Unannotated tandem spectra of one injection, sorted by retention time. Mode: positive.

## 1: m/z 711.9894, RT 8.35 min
115.0797 [294] / 117.0950 [1000] / 157.1059 [294] / 157.1268 [290] / 175.1370 [484]
233.1777 [484] / 389.2512 [299] / 708.4759 [458] / 709.1191 [300] / 709.4417 [393]

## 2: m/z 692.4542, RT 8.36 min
103.0424 [20] / 117.0956 [53] / 157.1069 [22] / 175.1362 [36] / 186.1282 [27]
389.2531 [33] / 433.2390 [27] / 491.2811 [22] / 549.3221 [22] / 692.4533 [1000]

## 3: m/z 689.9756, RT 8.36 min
99.0857 [402] / 117.0958 [1000] / 157.1266 [453] / 175.1364 [905] / 233.1777 [424]
375.2003 [394] / 389.2564 [458] / 433.2429 [544] / 665.4080 [427] / 686.4554 [508]

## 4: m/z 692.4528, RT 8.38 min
103.0425 [23] / 117.0948 [55] / 157.1068 [25] / 175.1351 [31] / 186.1256 [22]
389.2512 [22] / 433.2418 [22] / 491.2832 [28] / 665.4089 [29] / 692.4513 [1000]

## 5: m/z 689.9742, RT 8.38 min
103.0433 [692] / 117.0945 [852] / 175.1350 [1000] / 375.2029 [474] / 389.2509 [501]
447.2951 [590] / 491.2831 [540] / 607.3640 [536] / 686.4664 [531] / 686.9605 [511]

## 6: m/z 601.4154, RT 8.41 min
117.0948 [1000] / 133.0907 [399] / 177.1159 [389] / 313.1990 [430] / 389.2542 [579]
447.2914 [690] / 505.3373 [383] / 563.3754 [369] / 597.3423 [403] / 599.6907 [335]

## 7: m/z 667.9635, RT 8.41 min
99.0857 [372] / 117.0951 [1000] / 175.1366 [405] / 447.2625 [323] / 447.2948 [340]
505.3005 [327] / 664.7606 [427] / 665.0971 [484] / 665.4324 [460] / 665.7725 [337]

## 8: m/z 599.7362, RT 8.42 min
117.0961 [916] / 175.1375 [521] / 313.2005 [594] / 331.2110 [517] / 389.2536 [1000]
447.2901 [764] / 505.3333 [688] / 563.3827 [583] / 597.0493 [444] / 597.3479 [655]

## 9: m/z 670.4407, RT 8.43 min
117.0953 [55] / 175.1365 [27] / 331.2093 [22] / 447.2557 [25] / 505.2988 [23]
563.3362 [24] / 621.3872 [22] / 641.4370 [38] / 641.9384 [29] / 670.4389 [1000]

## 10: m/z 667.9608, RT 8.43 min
115.0798 [373] / 117.0577 [360] / 117.0941 [996] / 175.1361 [542] / 641.4352 [429]
664.7644 [1000] / 665.0986 [924] / 665.4355 [984] / 665.7629 [458] / 666.0980 [356]

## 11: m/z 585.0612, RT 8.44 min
117.0933 [1000] / 133.0874 [644] / 313.2025 [729] / 331.2177 [618] / 389.2512 [866]
447.2942 [798] / 505.3373 [677] / 582.0394 [556] / 582.3716 [566] / 583.3942 [610]

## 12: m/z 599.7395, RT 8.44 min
117.0952 [1000] / 133.0896 [276] / 331.2128 [281] / 389.2537 [448] / 447.2925 [410]
481.2640 [344] / 505.3371 [378] / 539.3017 [270] / 563.3720 [261] / 597.3712 [308]

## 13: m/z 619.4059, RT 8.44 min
117.0952 [95] / 583.3953 [440] / 583.8981 [220] / 584.3961 [155] / 616.0622 [375]
616.3979 [559] / 616.7308 [269] / 617.0705 [88] / 617.4136 [69] / 619.4046 [1000]

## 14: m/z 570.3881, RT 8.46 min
117.0947 [1000] / 175.1380 [497] / 233.1772 [398] / 371.2441 [497] / 389.2528 [967]
393.2202 [500] / 447.2997 [710] / 505.3365 [500] / 556.3525 [489] / 567.3563 [995]

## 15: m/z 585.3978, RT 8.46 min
117.0967 [690] / 133.0894 [599] / 175.1359 [734] / 313.2053 [495] / 331.2103 [479]
371.2414 [419] / 389.2493 [1000] / 447.2887 [578] / 505.3391 [846] / 582.3773 [766]

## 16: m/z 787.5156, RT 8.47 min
99.0847 [28] / 117.0946 [70] / 157.1068 [29] / 175.1365 [64] / 186.1266 [35]
233.1799 [27] / 389.2541 [34] / 447.2953 [27] / 739.4472 [25] / 787.5145 [1000]

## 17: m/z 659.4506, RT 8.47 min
117.0951 [1000] / 133.0901 [733] / 157.1259 [620] / 175.1379 [620] / 389.2509 [479]
447.2632 [481] / 448.2627 [351] / 505.3041 [444] / 656.4377 [425] / 656.9359 [404]

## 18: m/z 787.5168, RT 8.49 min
117.0952 [83] / 157.1082 [33] / 175.1375 [52] / 186.1276 [43] / 215.1498 [31]
233.1784 [31] / 447.2961 [42] / 681.4044 [32] / 739.4452 [34] / 787.5144 [1000]

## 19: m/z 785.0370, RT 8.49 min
99.0838 [362] / 117.0947 [1000] / 157.1263 [328] / 175.1370 [754] / 233.1805 [558]
389.2537 [477] / 447.2964 [386] / 781.0276 [432] / 781.5257 [917] / 782.0271 [392]

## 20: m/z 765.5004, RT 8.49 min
117.0955 [85] / 157.1086 [29] / 175.1373 [68] / 186.1271 [31] / 233.1795 [37]
389.2533 [52] / 447.2990 [35] / 579.3411 [31] / 753.4632 [39] / 765.5004 [1000]

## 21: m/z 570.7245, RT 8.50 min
117.0954 [713] / 133.0884 [389] / 175.1372 [560] / 371.2408 [433] / 382.2294 [410]
389.2516 [1000] / 393.2085 [597] / 447.3019 [713] / 567.3542 [556] / 568.3450 [437]

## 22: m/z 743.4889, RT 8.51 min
117.0961 [54] / 175.1376 [52] / 186.1292 [29] / 233.1783 [31] / 389.2556 [35]
419.2252 [24] / 447.2940 [24] / 651.3912 [30] / 709.4349 [32] / 743.4878 [1000]

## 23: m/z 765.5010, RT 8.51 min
99.0852 [33] / 117.0945 [75] / 175.1376 [68] / 186.1287 [37] / 233.1780 [34]
389.2531 [49] / 447.2939 [42] / 521.2945 [31] / 753.4587 [32] / 765.5014 [1000]

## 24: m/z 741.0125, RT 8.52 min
99.0841 [311] / 117.0949 [1000] / 157.1078 [369] / 175.1367 [698] / 233.1786 [367]
389.2558 [294] / 593.3521 [294] / 651.3985 [327] / 709.4395 [309] / 737.4957 [389]

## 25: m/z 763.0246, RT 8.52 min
117.0948 [1000] / 157.1250 [313] / 175.1369 [464] / 186.1276 [334] / 233.1787 [345]
313.1995 [360] / 389.2517 [373] / 695.4285 [309] / 753.4600 [324] / 759.5107 [757]

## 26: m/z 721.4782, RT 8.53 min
117.0953 [63] / 175.1371 [45] / 233.1776 [30] / 389.2549 [33] / 433.2427 [32]
447.2949 [26] / 607.3692 [26] / 665.4174 [27] / 718.1296 [23] / 721.4755 [1000]

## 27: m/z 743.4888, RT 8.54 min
117.0954 [73] / 157.1082 [29] / 175.1363 [35] / 361.1855 [27] / 389.2540 [33]
447.2961 [36] / 593.3539 [27] / 651.3944 [31] / 709.4368 [27] / 743.4882 [1000]

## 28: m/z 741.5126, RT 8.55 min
117.0948 [1000] / 157.1076 [479] / 157.1265 [525] / 175.1376 [679] / 186.1271 [350]
233.1789 [729] / 419.2280 [374] / 505.3380 [438] / 593.3486 [417] / 651.3926 [435]

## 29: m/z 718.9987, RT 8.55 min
108.0895 [432] / 117.0944 [1000] / 157.1086 [503] / 157.1255 [447] / 175.1363 [905]
233.1767 [689] / 389.2517 [453] / 433.2447 [470] / 692.4686 [424] / 715.4706 [526]

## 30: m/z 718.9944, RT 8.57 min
99.0833 [313] / 117.0941 [1000] / 157.1256 [474] / 175.1370 [761] / 233.1780 [327]
389.2538 [311] / 549.3362 [368] / 607.3707 [384] / 665.4113 [322] / 715.4849 [598]

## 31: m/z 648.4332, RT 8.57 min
117.0946 [249] / 389.2488 [122] / 447.2941 [132] / 590.7231 [151] / 591.0616 [120]
612.4194 [228] / 612.9210 [224] / 645.4125 [129] / 645.4647 [129] / 648.4265 [1000]

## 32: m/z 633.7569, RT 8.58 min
115.0794 [525] / 117.0940 [980] / 175.1363 [796] / 313.2023 [476] / 331.2103 [439]
389.2504 [686] / 447.2932 [1000] / 505.3309 [578] / 563.3738 [659] / 621.4135 [478]

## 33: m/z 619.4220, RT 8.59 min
117.0944 [1000] / 133.0902 [444] / 175.1376 [453] / 313.2027 [361] / 389.2540 [678]
447.2927 [831] / 481.2603 [357] / 505.3360 [440] / 563.3801 [479] / 597.3464 [443]

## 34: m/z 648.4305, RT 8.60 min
117.0942 [162] / 175.1376 [102] / 389.2556 [108] / 447.2942 [121] / 612.4147 [283]
612.9172 [265] / 613.4203 [123] / 645.0801 [188] / 646.0675 [89] / 648.4261 [1000]

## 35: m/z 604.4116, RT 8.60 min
117.0946 [1000] / 133.0906 [585] / 175.1375 [596] / 331.2121 [420] / 371.2402 [465]
389.2505 [801] / 447.2953 [812] / 505.3389 [559] / 553.3134 [428] / 601.3930 [473]

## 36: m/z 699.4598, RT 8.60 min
117.0597 [28] / 117.0948 [40] / 133.0893 [32] / 157.1268 [31] / 175.1360 [28]
389.2534 [29] / 447.2609 [29] / 447.2943 [28] / 697.4146 [37] / 699.4591 [1000]

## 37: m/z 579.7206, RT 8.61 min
117.0952 [407] / 175.1372 [195] / 371.2401 [186] / 389.2530 [372] / 421.2042 [217]
447.2940 [343] / 576.7121 [1000] / 577.0471 [784] / 577.3829 [533] / 577.7225 [216]

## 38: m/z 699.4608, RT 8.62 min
117.0581 [30] / 117.0945 [87] / 175.1355 [42] / 389.2195 [28] / 389.2497 [32]
447.2908 [36] / 505.3357 [35] / 621.3816 [35] / 679.4245 [31] / 699.4606 [1000]

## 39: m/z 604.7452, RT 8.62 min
99.0839 [432] / 117.0954 [919] / 175.1373 [751] / 331.2131 [511] / 389.2538 [1000]
437.2383 [414] / 447.2976 [854] / 505.3356 [480] / 563.3761 [636] / 601.3898 [549]

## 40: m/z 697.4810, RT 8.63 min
89.0641 [401] / 115.0796 [370] / 117.0945 [1000] / 175.1367 [825] / 233.1786 [449]
389.2523 [439] / 447.2921 [565] / 621.3897 [385] / 670.4635 [591] / 679.4218 [408]

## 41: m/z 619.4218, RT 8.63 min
117.0948 [1000] / 133.0899 [458] / 175.1381 [610] / 313.1991 [425] / 389.2518 [621]
447.2964 [707] / 505.3365 [526] / 563.3749 [365] / 597.3506 [447] / 616.3920 [379]

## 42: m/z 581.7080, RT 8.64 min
117.0940 [113] / 157.1253 [79] / 175.1370 [82] / 313.2018 [100] / 371.2389 [100]
389.2509 [160] / 447.2943 [201] / 505.3349 [107] / 563.3719 [106] / 581.7065 [1000]

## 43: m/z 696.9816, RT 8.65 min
115.0787 [310] / 117.0947 [1000] / 157.1073 [367] / 175.1364 [536] / 389.2466 [363]
447.2921 [369] / 563.3410 [329] / 670.9578 [340] / 693.4740 [537] / 693.9716 [366]

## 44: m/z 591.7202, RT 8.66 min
117.0947 [132] / 175.1368 [66] / 313.2011 [105] / 389.2527 [142] / 393.2132 [59]
447.2940 [137] / 505.3383 [92] / 567.3366 [66] / 588.6948 [56] / 591.7216 [1000]

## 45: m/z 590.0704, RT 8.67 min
117.0954 [758] / 133.0898 [454] / 175.1378 [694] / 313.1992 [831] / 331.2118 [729]
389.2567 [1000] / 393.2122 [494] / 447.2940 [712] / 505.3345 [514] / 567.3328 [525]

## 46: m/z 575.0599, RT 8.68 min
117.0947 [762] / 133.0891 [351] / 175.1364 [436] / 313.2011 [327] / 331.2121 [674]
389.2485 [677] / 447.2939 [1000] / 505.3325 [646] / 563.3768 [348] / 572.0436 [400]

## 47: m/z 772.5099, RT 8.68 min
117.0947 [71] / 157.1264 [31] / 175.1353 [49] / 233.1760 [43] / 313.2029 [29]
389.2520 [33] / 505.3342 [32] / 709.4334 [37] / 767.4802 [39] / 772.5079 [1000]

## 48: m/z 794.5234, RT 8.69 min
115.0807 [30] / 117.0946 [76] / 157.1080 [33] / 175.1357 [68] / 233.1767 [39]
389.2543 [54] / 447.2930 [30] / 637.3792 [31] / 753.4588 [32] / 794.5208 [1000]

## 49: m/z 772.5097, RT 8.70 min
87.0494 [33] / 117.0941 [92] / 157.1262 [39] / 175.1352 [57] / 186.1268 [32]
389.2530 [42] / 447.2942 [44] / 709.4325 [33] / 767.4785 [37] / 772.5065 [1000]

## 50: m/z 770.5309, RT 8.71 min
117.0946 [1000] / 157.1259 [349] / 175.1377 [591] / 186.1291 [308] / 233.1771 [284]
447.2933 [333] / 505.3352 [286] / 593.3492 [362] / 651.3920 [288] / 767.4764 [291]

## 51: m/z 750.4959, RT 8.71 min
117.0952 [71] / 175.1360 [51] / 233.1781 [45] / 447.2906 [41] / 549.3275 [36]
747.4831 [127] / 747.8155 [126] / 748.1507 [89] / 748.4871 [55] / 750.4938 [1000]

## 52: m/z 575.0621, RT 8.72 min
117.0945 [712] / 175.1358 [557] / 313.1986 [373] / 389.2470 [780] / 447.2889 [1000]
505.3334 [493] / 571.6995 [439] / 572.0374 [405] / 572.3646 [391] / 573.4308 [361]

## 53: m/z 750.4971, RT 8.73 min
117.0955 [70] / 175.1365 [45] / 389.2524 [37] / 447.2941 [32] / 723.4535 [36]
747.4856 [114] / 747.8188 [136] / 748.1546 [77] / 748.4900 [56] / 750.4951 [1000]

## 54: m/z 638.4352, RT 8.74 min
89.0634 [325] / 115.0786 [315] / 117.0949 [1000] / 133.0907 [516] / 175.1370 [501]
389.2513 [384] / 447.2919 [304] / 505.3340 [463] / 635.4113 [519] / 635.7452 [272]

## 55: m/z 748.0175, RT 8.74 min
117.0950 [815] / 157.1255 [338] / 175.1369 [620] / 186.1273 [291] / 389.2546 [392]
723.4554 [349] / 744.8475 [860] / 745.1835 [1000] / 745.5153 [693] / 745.8516 [401]

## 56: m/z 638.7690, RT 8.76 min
99.0828 [419] / 117.0950 [1000] / 133.0904 [611] / 175.1368 [671] / 389.2495 [608]
447.2936 [591] / 505.3349 [602] / 563.3767 [492] / 621.4155 [514] / 635.7432 [452]

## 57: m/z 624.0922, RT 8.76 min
117.0951 [971] / 133.0908 [769] / 175.1362 [882] / 389.2523 [538] / 447.2942 [1000]
505.3376 [727] / 563.3785 [489] / 621.0698 [587] / 621.4161 [903] / 622.0314 [542]

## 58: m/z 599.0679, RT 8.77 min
117.0948 [476] / 313.2016 [219] / 331.2121 [234] / 363.1656 [220] / 447.2960 [323]
505.3322 [215] / 596.0557 [1000] / 596.3907 [933] / 596.7229 [417] / 597.0637 [229]

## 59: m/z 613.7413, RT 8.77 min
117.0945 [149] / 175.1354 [148] / 389.2534 [101] / 447.2935 [193] / 505.3414 [138]
610.3895 [93] / 610.7340 [958] / 611.0685 [1000] / 611.4023 [581] / 611.7357 [288]

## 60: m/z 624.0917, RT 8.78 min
117.0946 [990] / 133.0895 [624] / 175.1362 [787] / 313.2000 [598] / 389.2531 [1000]
447.2901 [854] / 505.3315 [947] / 563.3699 [546] / 621.4080 [588] / 622.0277 [922]

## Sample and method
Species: Mus musculus
Acquired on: impact
Preparation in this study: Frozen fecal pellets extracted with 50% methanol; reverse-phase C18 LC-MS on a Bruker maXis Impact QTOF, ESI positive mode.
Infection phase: post
Extract: 50% methanol
Treatment: uninfected control
Time: day 21 post-infection
Health: healthy
Method: LC-MS C18 positive ESI, maXis Impact
Latitude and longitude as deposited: 32.84 N, 117.26 W
Material: feces
Tags: Chagas, fecal, Trypanosoma cruzi
